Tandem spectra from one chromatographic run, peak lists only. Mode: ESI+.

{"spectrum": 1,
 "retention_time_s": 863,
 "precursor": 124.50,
 "msms": [[118.0859, 100], [58.0665, 54], [73.0654, 39], [65.0395, 36], [77.0413, 31], [59.0498, 26], [122.0948, 26], [93.0615, 24], [121.0315, 22], [108.0805, 22], [109.1001, 22], [91.0559, 20], [103.0541, 20], [59.0734, 17]]}

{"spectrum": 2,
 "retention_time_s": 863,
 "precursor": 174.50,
 "msms": [[158.1533, 100], [149.0218, 78], [135.0432, 49], [73.0639, 37], [170.0952, 36], [158.0917, 36], [105.0668, 33], [163.0416, 30], [151.1119, 30], [117.0607, 29], [84.9606, 28], [159.1585, 27], [133.0630, 26], [153.1262, 25]]}

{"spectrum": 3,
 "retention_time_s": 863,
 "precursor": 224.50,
 "msms": [[205.1566, 100], [149.0209, 90], [159.0643, 43], [175.1495, 26], [220.1803, 26], [140.9984, 22], [193.1588, 21], [93.0687, 20], [95.0845, 20], [207.1625, 19], [129.0679, 19], [165.0637, 19], [206.1578, 18], [158.0285, 18]]}

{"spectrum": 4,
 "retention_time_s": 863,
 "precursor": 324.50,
 "msms": [[279.2350, 100], [318.2995, 33], [280.2381, 25], [314.3445, 19], [297.2445, 14], [320.2947, 12], [256.2669, 12], [319.3035, 11], [157.1053, 9], [95.0856, 9], [147.1184, 8], [261.2251, 7], [319.1810, 7], [121.1013, 7]]}

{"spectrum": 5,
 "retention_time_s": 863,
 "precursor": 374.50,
 "msms": [[353.2093, 100], [362.3244, 45], [105.0703, 38], [149.0223, 36], [113.0603, 30], [354.2149, 24], [351.1962, 20], [355.2047, 20], [365.1631, 19], [355.0750, 19], [370.3375, 17], [372.2296, 13], [369.2068, 13], [363.3272, 13]]}

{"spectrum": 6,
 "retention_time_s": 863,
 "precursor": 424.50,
 "msms": [[416.3141, 100], [409.1605, 87], [414.2988, 75], [387.1756, 69], [113.0575, 35], [105.0687, 33], [413.1588, 29], [323.2721, 28], [406.3447, 27], [417.3149, 26], [410.1609, 25], [415.2852, 25], [121.0632, 22], [388.1791, 22]]}

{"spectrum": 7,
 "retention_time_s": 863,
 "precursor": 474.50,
 "msms": [[456.3300, 100], [445.1189, 56], [341.0175, 51], [429.0876, 39], [472.3007, 37], [414.2969, 30], [463.2254, 25], [465.3384, 24], [184.0727, 24], [457.1824, 22], [467.2008, 21], [457.3385, 20], [342.0196, 20], [415.3011, 20]]}

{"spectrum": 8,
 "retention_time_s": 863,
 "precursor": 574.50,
 "msms": [[569.1729, 100], [553.2867, 77], [568.3256, 73], [559.2880, 73], [569.3043, 63], [555.3043, 57], [572.4046, 56], [557.2531, 56], [558.3074, 56], [541.4012, 46], [551.2069, 45], [559.2217, 43], [561.4280, 41], [560.3589, 40]]}

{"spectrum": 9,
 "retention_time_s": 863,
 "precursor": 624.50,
 "msms": [[610.1794, 100], [355.0691, 63], [611.1855, 51], [612.1829, 45], [613.1818, 20], [281.0522, 19], [356.0721, 18], [609.3200, 18], [615.4327, 17], [617.2675, 17], [607.1305, 16], [559.3526, 16], [383.3357, 16], [299.1407, 15]]}

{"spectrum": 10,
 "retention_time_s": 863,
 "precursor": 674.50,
 "msms": [[651.3517, 100], [652.3549, 40], [663.2816, 31], [653.3474, 31], [655.2833, 26], [657.3318, 25], [429.0866, 19], [341.0163, 17], [655.3680, 16], [659.2676, 14], [661.2844, 13], [654.3060, 13], [666.3542, 12], [663.4553, 12]]}

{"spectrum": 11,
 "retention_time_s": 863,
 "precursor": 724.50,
 "msms": [[703.3410, 100], [702.3408, 93], [710.4389, 42], [707.3397, 42], [705.3354, 41], [703.2228, 37], [715.3214, 32], [721.3121, 31], [711.3576, 30], [715.4291, 29], [701.2300, 28], [709.2701, 27], [721.3900, 26], [708.4212, 25]]}

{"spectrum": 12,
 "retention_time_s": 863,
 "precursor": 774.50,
 "msms": [[120.0822, 100], [758.2339, 97], [759.2533, 66], [772.4301, 61], [769.3884, 61], [416.2147, 61], [136.0751, 51], [771.5051, 51], [756.4276, 50], [757.3971, 49], [736.9457, 48], [772.2888, 46], [761.4910, 44], [766.4521, 42]]}

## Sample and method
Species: Homo sapiens
Mass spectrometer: TripleTOF 5600+
Study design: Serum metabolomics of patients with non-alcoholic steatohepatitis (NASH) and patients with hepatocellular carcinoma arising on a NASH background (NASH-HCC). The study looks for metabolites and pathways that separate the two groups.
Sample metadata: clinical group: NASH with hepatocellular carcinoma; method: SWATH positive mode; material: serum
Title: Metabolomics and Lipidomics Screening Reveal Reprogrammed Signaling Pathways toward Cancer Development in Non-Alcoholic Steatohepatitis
